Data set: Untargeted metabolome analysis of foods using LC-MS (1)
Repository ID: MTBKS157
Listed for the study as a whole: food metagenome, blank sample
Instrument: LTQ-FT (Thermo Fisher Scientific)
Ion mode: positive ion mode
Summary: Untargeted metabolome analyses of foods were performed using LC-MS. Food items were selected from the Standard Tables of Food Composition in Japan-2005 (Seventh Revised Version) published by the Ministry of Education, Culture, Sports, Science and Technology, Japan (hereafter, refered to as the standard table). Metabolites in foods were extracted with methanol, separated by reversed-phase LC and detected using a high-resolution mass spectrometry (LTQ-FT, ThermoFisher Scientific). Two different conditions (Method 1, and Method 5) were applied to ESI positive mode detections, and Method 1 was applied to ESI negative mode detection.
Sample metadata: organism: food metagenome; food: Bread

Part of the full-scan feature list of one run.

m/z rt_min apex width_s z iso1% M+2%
265.015 9.43 3.4e5 13 - - -
265.015 9.68 4.7e5 15 1 28 32
423.955 9.71 1.3e5 32 - - -
266.016 9.80 1.3e5 14 - - -
1155.368 10.38 1.5e5 15 2 106 -
1074.341 10.38 1.4e5 13 2 109 -
1166.366 10.48 2.2e5 13 2 103 -
1247.393 10.48 1.3e5 12 2 108 -
1085.338 10.51 3.1e5 14 2 99 -
1004.312 10.54 2.9e5 19 2 87 -
923.286 10.62 1.7e5 28 1 41 6
294.939 10.65 1.5e5 10 - - -
294.939 10.78 2.4e5 9 - - -
294.939 10.95 3.1e5 10 - - -
1008.808 10.98 1.6e5 28 1 20 -
854.813 10.98 1.2e5 28 1 16 -
974.814 11.01 7.7e5 29 1 12 5
668.870 11.01 2.2e5 31 1 11 -
736.858 11.01 2.1e5 29 1 16 -
226.952 11.01 1.8e5 26 - - -
770.850 11.03 1.2e6 29 1 10 3
702.863 11.03 1.2e6 31 1 7 3
838.838 11.03 1.0e6 28 1 11 4
566.888 11.03 9.7e5 31 - - -
906.826 11.03 9.5e5 29 1 11 3
498.901 11.03 6.7e5 32 - - -
1110.790 11.03 3.5e5 28 1 15 6
804.846 11.03 2.7e5 26 1 18 -
872.833 11.03 2.4e5 25 1 14 -
1178.778 11.03 2.3e5 28 1 22 9
940.821 11.03 2.0e5 26 1 19 -
600.883 11.03 1.3e5 28 1 12 -
634.876 11.06 1.1e6 32 1 8 3
430.914 11.06 5.2e5 32 1 8 -
1042.802 11.06 5.0e5 28 1 16 -
362.926 11.06 4.7e5 32 1 5 -
294.939 11.06 3.8e5 9 - - -
1246.766 11.06 1.7e5 25 1 18 -
1175.372 11.06 1.5e5 19 1 45 19
718.838 11.06 1.3e5 27 - - -
776.818 11.14 1.9e5 8 1 8 -
572.855 11.14 1.9e5 8 - - -
844.805 11.14 1.7e5 8 - - -
912.794 11.14 1.5e5 9 - - -
708.830 11.16 2.0e5 8 - - -
640.842 11.16 2.0e5 9 - - -
504.867 11.16 1.2e5 9 - - -
1013.318 11.19 2.8e5 17 1 39 -
692.835 11.21 2.4e5 8 - - -
760.823 11.21 1.8e5 6 - - -
828.810 11.21 1.7e5 6 - - -
896.799 11.21 1.6e5 6 - - -
624.848 11.24 2.6e5 8 - - -
556.860 11.24 2.3e5 9 - - -
488.873 11.24 2.0e5 8 - - -
420.885 11.24 1.6e5 8 - - -
919.252 11.24 1.2e5 14 1 33 -
352.898 11.26 1.7e5 9 - - -
546.831 11.26 1.6e5 8 - - -
614.819 11.26 1.5e5 8 - - -
682.807 11.26 1.3e5 8 - - -
851.265 11.29 4.3e5 12 1 33 -
690.215 11.29 1.9e5 11 1 25 -
757.199 11.29 1.3e5 12 1 26 -
478.844 11.29 1.3e5 8 - - -
643.076 11.47 2.5e5 6 1 23 68
747.171 11.47 1.9e5 8 1 33 27
481.023 11.47 1.4e5 8 - - -
701.035 11.47 1.4e5 6 - - -
585.117 11.49 5.4e5 8 1 22 30
423.064 11.49 3.2e5 8 1 13 30
601.091 11.49 1.5e5 8 - - -
527.158 11.52 2.8e6 10 1 14 3
689.212 11.52 7.3e5 11 - - -
927.235 11.52 4.9e5 8 1 30 29
543.133 11.52 2.7e5 10 1 19 -
1089.289 11.52 2.2e5 7 1 49 36
985.194 11.52 1.9e5 8 1 39 63
823.141 11.52 1.3e5 7 - - -
765.182 11.55 5.5e5 7 1 19 22
280.092 11.55 4.7e5 9 1 8 -
258.109 11.55 4.6e5 10 1 12 -
381.080 11.55 3.9e5 13 1 10 7
1193.385 11.55 1.8e5 12 1 48 22
851.266 11.55 1.5e5 13 - - -
487.166 11.55 1.3e5 7 - - -
258.108 11.55 1.2e5 5 1 15 -
365.105 11.58 4.5e6 10 1 8 1
869.274 11.58 3.3e6 10 1 26 7
622.209 11.58 1.3e6 9 1 18 3
1031.331 11.58 1.0e6 10 1 38 12
784.263 11.58 1.5e5 9 - - -
885.252 11.58 1.2e5 9 1 46 -
707.220 11.61 1.2e7 11 1 18 4
258.110 11.61 1.1e6 11 1 5 -
1009.349 11.61 4.9e5 16 1 36 12
723.197 11.61 2.6e5 13 1 25 -
991.338 11.61 1.4e5 28 1 45 15
847.292 11.64 2.3e6 15 1 30 7
432.172 11.64 2.4e5 9 - - -
